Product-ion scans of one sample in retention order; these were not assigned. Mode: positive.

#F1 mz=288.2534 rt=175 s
strong: m/z 86.0971,132.1021
medium: m/z 288.2536

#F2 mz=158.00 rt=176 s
strong: m/z 125.0027
medium: m/z 97.0081,106.9924,78.9977
weak: m/z 139.0183,158.0028,148.0187

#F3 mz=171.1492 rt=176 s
strong: m/z 171.1492,89.0716,72.0451
medium: m/z 83.0862,55.0551
weak: m/z 148.0182,97.0082,69.0708,126.9557,144.9657,130.0080,67.0960,53.9398,129.9529,129.0702,93.0704,128.9507,88.9530,120.0239,121.9500,95.0862,147.9650

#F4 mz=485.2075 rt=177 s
strong: m/z 485.2073
medium: m/z 190.0862,146.0599
weak: m/z 103.0547,120.0810,105.0702,189.0786,128.0499,91.0549,131.0495,439.2043,130.0650,217.0492,79.0547,154.1413,385.4310

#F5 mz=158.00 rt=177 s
strong: m/z 125.0027
medium: m/z 97.0081,106.9923,78.9977
weak: m/z 139.0181,158.0027,111.0237,148.0184

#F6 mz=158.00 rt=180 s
strong: m/z 125.0028
medium: m/z 97.0081,106.9924,78.9977
weak: m/z 139.0182,158.0029,148.0185

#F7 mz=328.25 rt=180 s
strong: m/z 86.0971,132.1021,328.2483
weak: m/z 179.1432,161.1325,55.0550,95.0860,105.0703

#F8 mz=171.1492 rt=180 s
strong: m/z 171.1492,89.0716,72.0451
medium: m/z 83.0862,55.0551
weak: m/z 148.0183,97.0081,69.0706,126.9556,130.0081,120.0234,88.9529,129.0699,144.9660,147.9632,146.9617,53.9399

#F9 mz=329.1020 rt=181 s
strong: m/z 329.1019
medium: m/z 285.0757,270.0522
weak: m/z 242.0574,241.0490,86.0971,257.0802,239.0701,269.0444,284.0685,253.0502,132.1018,214.0623,66.0964,225.0547,196.0526,213.0545,311.0923,224.0472,229.0853,255.0662,267.0655,200.0470,228.0409,168.0572,254.0563

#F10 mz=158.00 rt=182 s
strong: m/z 125.0027
medium: m/z 97.0081,106.9924,78.9977
weak: m/z 139.0183,158.0029,148.0186

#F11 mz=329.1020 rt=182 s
strong: m/z 329.1017
medium: m/z 285.0756,270.0522
weak: m/z 242.0573,241.0493,297.0065,224.9852,223.0058,257.0807,225.0544,311.0912,229.0860,86.0968,213.0547,214.0623,253.0494,132.1019,242.9975,239.0703,87.1006,228.0412,98.9849,269.0427,151.0397,196.0523,284.0675

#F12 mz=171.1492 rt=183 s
strong: m/z 171.1492,89.0715,72.0451
medium: m/z 83.0862,55.0551
weak: m/z 148.0184,97.0080,126.9557,130.0080,144.9663,69.0705,88.9531,147.9637

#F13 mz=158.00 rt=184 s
strong: m/z 125.0028
medium: m/z 97.0082,106.9924,78.9977
weak: m/z 139.0182,148.0185,158.0035

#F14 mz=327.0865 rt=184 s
strong: m/z 327.0864
medium: m/z 241.0495,285.0756,284.0679,270.0522
weak: m/z 269.0447,213.0549,242.0578,284.0975,228.0414,98.9848,253.0505

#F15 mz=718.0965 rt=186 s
strong: m/z 718.0986
medium: m/z 361.0006
weak: m/z 654.0461,209.0446,151.0391,404.0190,288.9796,536.0401,610.0561,566.0651,563.0248,302.9955,391.0102,342.9905,373.0021,314.9962,418.0358,423.0159,329.0098,345.0073,582.0621,686.0777,291.9673,626.0546,141.0547,330.9919,333.0054,273.9570,330.0207,292.9748,299.0011,355.9987,276.9431,568.0664,301.9886,331.9994

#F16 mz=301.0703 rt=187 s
strong: m/z 301.0708,237.0394,219.0289
medium: m/z 222.0160
weak: m/z 204.0054,151.0391,269.0453,194.0216,135.0443,163.0388

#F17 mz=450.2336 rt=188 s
strong: m/z 433.2073,155.0704
medium: m/z 450.2337,83.0499,111.0445,217.1070,173.0812,55.0552,389.1811
weak: m/z 113.0602,127.0759,101.0602,129.0549,261.1328,99.0442,137.0596,89.0234

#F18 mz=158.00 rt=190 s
strong: m/z 125.0028
medium: m/z 97.0082,106.9924,78.9977
weak: m/z 139.0182,148.0187,158.0030

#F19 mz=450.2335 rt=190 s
strong: m/z 433.2069,155.0704
medium: m/z 450.2334,83.0499,111.0442,173.0810,217.1069,113.0602
weak: m/z 389.1816,55.0550,127.0756,129.0548,252.0341

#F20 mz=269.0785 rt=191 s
strong: m/z 269.0788
weak: m/z 151.0401,185.0585,105.0702,154.8479

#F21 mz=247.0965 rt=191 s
strong: m/z 229.0861,247.0966
medium: m/z 201.0910,214.0626,205.0860,186.0677
weak: m/z 190.0626,198.0675,169.0650,171.0806,158.0726

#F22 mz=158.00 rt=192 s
strong: m/z 125.0028
medium: m/z 97.0082,106.9924,78.9978
weak: m/z 139.0183,158.0030,148.0187

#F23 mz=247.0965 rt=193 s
strong: m/z 229.0860,247.0965
medium: m/z 201.0909,214.0625,205.0860,186.0677
weak: m/z 190.0625,198.0676,169.0650,204.0367,171.0805

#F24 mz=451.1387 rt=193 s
strong: m/z 271.0601
medium: m/z 217.0495,193.0860
weak: m/z 165.0909,243.0653,451.1408,259.0609,235.0602,175.0755,203.0705,434.2098,161.0601,187.0759

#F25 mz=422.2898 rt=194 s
strong: m/z 86.0971,132.1020
medium: m/z 422.2902
weak: m/z 378.2999,404.2792,55.0551,91.0548

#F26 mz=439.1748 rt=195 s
strong: m/z 247.0963
medium: m/z 193.0858,165.0910,259.0964,229.0856
weak: m/z 201.0909,213.0905,231.1014,137.0596,198.0681,205.0861,214.0626,151.0753,439.1732,241.0859

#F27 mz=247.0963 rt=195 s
strong: m/z 229.0859,247.0964
medium: m/z 201.0910,214.0623,205.0859,186.0675
weak: m/z 190.0624,198.0671,169.0646,204.0362

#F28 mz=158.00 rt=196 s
strong: m/z 125.0027
medium: m/z 97.0081,106.9923,78.9977
weak: m/z 139.0182,148.0185,158.0029,102.0919,111.0236

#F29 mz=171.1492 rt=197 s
strong: m/z 171.1493,89.0716,72.0452
medium: m/z 83.0863
weak: m/z 55.0551,148.0185,97.0082,126.9557,144.9661,130.0079,69.0706,129.9532,128.9511,120.0237

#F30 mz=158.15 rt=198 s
strong: m/z 125.0028
medium: m/z 97.0081,102.0918,106.9924,78.9977
weak: m/z 57.0708,139.0183,148.0186

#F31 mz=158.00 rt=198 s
strong: m/z 125.0027,97.0081
medium: m/z 102.0918,106.9924,78.9978,57.0708
weak: m/z 139.0181,158.0030,148.0188,111.0235

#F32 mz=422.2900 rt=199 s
strong: m/z 86.0971,132.1021,422.2911
weak: m/z 66.0262,91.0549,55.0550,117.0699,404.2809,71.0738

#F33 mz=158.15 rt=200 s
strong: m/z 125.0028,97.0081
medium: m/z 106.9924,102.0918,78.9977
weak: m/z 57.0707,139.0182,148.0185

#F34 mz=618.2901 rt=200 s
strong: m/z 618.2902
medium: m/z 396.1529,507.2216,489.2106
weak: m/z 299.0993,138.0528,228.0634,160.0758,255.0768,231.1129,253.0950,458.5169,84.0815,461.2157,520.9009,282.9757,589.3124,260.1960,289.3531,56.0652,73.0921,90.9657

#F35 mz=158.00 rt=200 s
strong: m/z 125.0028
medium: m/z 97.0082,106.9924,78.9978,102.0919
weak: m/z 57.0708,139.0184,148.0185,158.0031,111.0237

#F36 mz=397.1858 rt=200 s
strong: m/z 147.0442
medium: m/z 215.1068,119.0495
weak: m/z 91.0549,86.0969

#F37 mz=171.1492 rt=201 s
strong: m/z 171.1493,89.0716,72.0452
medium: m/z 83.0863
weak: m/z 55.0551,148.0186,97.0084,69.0706,144.9662,53.9399,120.0237,130.0084,126.9559,88.9533,121.9504,129.9529

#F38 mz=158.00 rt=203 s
strong: m/z 125.0028
medium: m/z 97.0082,106.9924,78.9978
weak: m/z 102.0919,139.0184,158.0029,148.0186,57.0707

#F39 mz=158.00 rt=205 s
strong: m/z 125.0028,97.0082
medium: m/z 106.9924,78.9977
weak: m/z 102.0919,139.0182,148.0185,158.0028,111.0238,57.0708

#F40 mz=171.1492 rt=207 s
strong: m/z 171.1492,72.0451,89.0715
medium: m/z 83.0862,55.0551
weak: m/z 148.0182,97.0080,126.9556,69.0705,144.9658,120.0239,130.0076,146.9616,88.9534

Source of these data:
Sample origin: Penicillium glabrum
Acquired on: Q Exactive Plus
Study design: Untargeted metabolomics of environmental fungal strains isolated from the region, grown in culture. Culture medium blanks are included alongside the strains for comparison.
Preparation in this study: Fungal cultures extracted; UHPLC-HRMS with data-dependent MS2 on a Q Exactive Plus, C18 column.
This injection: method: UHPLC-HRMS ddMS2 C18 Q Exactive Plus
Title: environmental fungi dataset 01
Tags: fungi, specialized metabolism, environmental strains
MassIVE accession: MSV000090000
